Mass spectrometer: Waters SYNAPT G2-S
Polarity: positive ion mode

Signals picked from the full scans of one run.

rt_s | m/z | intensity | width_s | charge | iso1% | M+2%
43 | 147.112 | 1.5e3 | 29 | - | - | -
43 | 175.118 | 1.2e3 | 24 | - | - | -
46 | 124.038 | 1.5e3 | 32 | - | - | -
46 | 173.093 | 1.3e3 | 12 | - | - | -
51 | 186.075 | 9.3e2 | 17 | - | - | -
55 | 404.996 | 1.0e3 | 17 | - | - | -
55 | 140.034 | 8.2e2 | 37 | - | - | -
59 | 233.052 | 1.7e3 | 20 | - | - | -
59 | 173.056 | 1.6e3 | 20 | - | - | -
59 | 233.113 | 1.4e3 | 20 | - | - | -
59 | 319.089 | 1.2e3 | 20 | - | - | -
63 | 190.016 | 1.8e3 | 17 | - | - | -
63 | 197.006 | 1.8e3 | 20 | - | - | -
63 | 230.114 | 1.7e3 | 37 | - | - | -
63 | 263.110 | 1.5e3 | 29 | - | - | -
63 | 389.105 | 1.1e3 | 24 | - | - | -
63 | 223.019 | 8.3e2 | 32 | - | - | -
63 | 287.072 | 7.1e2 | 37 | - | - | -
66 | 123.067 | 1.6e3 | 20 | - | - | -
66 | 418.131 | 1.4e3 | 28 | - | - | -
66 | 177.066 | 1.3e3 | 20 | - | - | -
66 | 305.112 | 1.3e3 | 17 | - | - | -
66 | 208.060 | 1.0e3 | 24 | - | - | -
66 | 287.099 | 7.5e2 | 20 | - | - | -
71 | 273.058 | 1.9e3 | 33 | - | - | -
71 | 172.096 | 1.6e3 | 20 | - | - | -
71 | 376.111 | 1.5e3 | 17 | - | - | -
71 | 580.220 | 1.5e3 | 20 | - | - | -
71 | 353.083 | 1.5e3 | 17 | - | - | -
71 | 310.176 | 1.4e3 | 24 | - | - | -
71 | 286.072 | 1.2e3 | 28 | - | - | -
71 | 289.088 | 9.6e2 | 28 | - | - | -
71 | 242.101 | 9.4e2 | 33 | - | - | -
71 | 230.046 | 8.1e2 | 28 | - | - | -
75 | 149.072 | 1.9e3 | 17 | - | - | -
75 | 389.045 | 1.4e3 | 17 | - | - | -
75 | 125.060 | 1.3e3 | 17 | - | - | -
75 | 164.108 | 1.3e3 | 25 | - | - | -
75 | 270.094 | 9.2e2 | 28 | - | - | -
80 | 237.086 | 1.9e3 | 21 | - | - | -
80 | 137.060 | 1.3e3 | 33 | - | - | -
80 | 223.081 | 6.7e2 | 17 | - | - | -
83 | 339.093 | 1.6e3 | 25 | - | - | -
83 | 185.995 | 1.6e3 | 17 | - | - | -
83 | 366.176 | 1.5e3 | 17 | - | - | -
83 | 115.063 | 1.4e3 | 17 | - | - | -
83 | 401.067 | 8.8e2 | 20 | - | - | -
88 | 113.964 | 1.3e3 | 45 | - | - | -
88 | 263.075 | 9.6e2 | 20 | - | - | -
88 | 164.987 | 8.7e2 | 25 | - | - | -
88 | 152.022 | 7.6e2 | 17 | - | - | -
91 | 199.058 | 1.7e3 | 20 | - | - | -
91 | 159.065 | 1.5e3 | 24 | - | - | -
130 | 183.102 | 1.7e3 | 47 | - | - | -
142 | 165.091 | 1.9e3 | 43 | - | - | -
147 | 161.060 | 1.3e3 | 59 | - | - | -
163 | 145.102 | 1.5e3 | 135 | - | - | -
168 | 128.062 | 8.4e2 | 35 | - | - | -
172 | 251.089 | 1.9e3 | 56 | - | - | -
172 | 133.101 | 1.9e3 | 59 | - | - | -
172 | 341.408 | 9.0e2 | 43 | - | - | -
177 | 235.096 | 1.8e3 | 33 | - | - | -
181 | 828.085 | 1.9e3 | 45 | - | - | -
181 | 709.931 | 1.7e3 | 29 | - | - | -
181 | 325.160 | 1.4e3 | 64 | - | - | -
181 | 116.071 | 1.2e3 | 26 | - | - | -
184 | 203.107 | 1.6e3 | 38 | - | - | -
184 | 710.217 | 1.5e3 | 45 | - | - | -
184 | 709.788 | 1.4e3 | 33 | - | - | -
184 | 272.091 | 1.4e3 | 29 | - | - | -
184 | 369.716 | 1.2e3 | 133 | - | - | -
184 | 275.089 | 8.7e2 | 29 | - | - | -
189 | 568.342 | 1.9e3 | 21 | - | - | -
189 | 409.145 | 1.5e3 | 38 | - | - | -
193 | 217.105 | 1.3e3 | 170 | - | - | -
198 | 828.252 | 1.4e3 | 42 | - | - | -
198 | 288.123 | 8.1e2 | 29 | - | - | -
198 | 427.193 | 7.5e2 | 17 | - | - | -
201 | 117.070 | 1.2e3 | 70 | - | - | -
201 | 562.304 | 7.7e2 | 38 | - | - | -
206 | 243.061 | 1.3e3 | 38 | - | - | -
206 | 133.065 | 9.7e2 | 33 | - | - | -
210 | 407.167 | 1.5e3 | 21 | - | - | -
210 | 177.127 | 1.1e3 | 92 | - | - | -
210 | 304.083 | 7.9e2 | 74 | - | - | -
210 | 141.984 | 6.2e2 | 38 | - | - | -
214 | 271.151 | 1.9e3 | 38 | - | - | -
222 | 561.303 | 1.8e3 | 22 | - | - | -
222 | 245.080 | 1.7e3 | 54 | - | - | -
227 | 423.126 | 1.5e3 | 58 | - | - | -
227 | 497.489 | 1.3e3 | 34 | - | - | -
227 | 501.259 | 1.2e3 | 17 | - | - | -
227 | 136.931 | 9.3e2 | 46 | - | - | -
231 | 497.286 | 1.8e3 | 38 | - | - | -
231 | 497.088 | 1.3e3 | 33 | - | - | -
231 | 341.206 | 6.8e2 | 29 | - | - | -
231 | 370.217 | 6.5e2 | 107 | - | - | -
236 | 219.138 | 1.3e3 | 96 | - | - | -
236 | 523.250 | 1.3e3 | 21 | - | - | -
236 | 235.132 | 1.1e3 | 63 | - | - | -
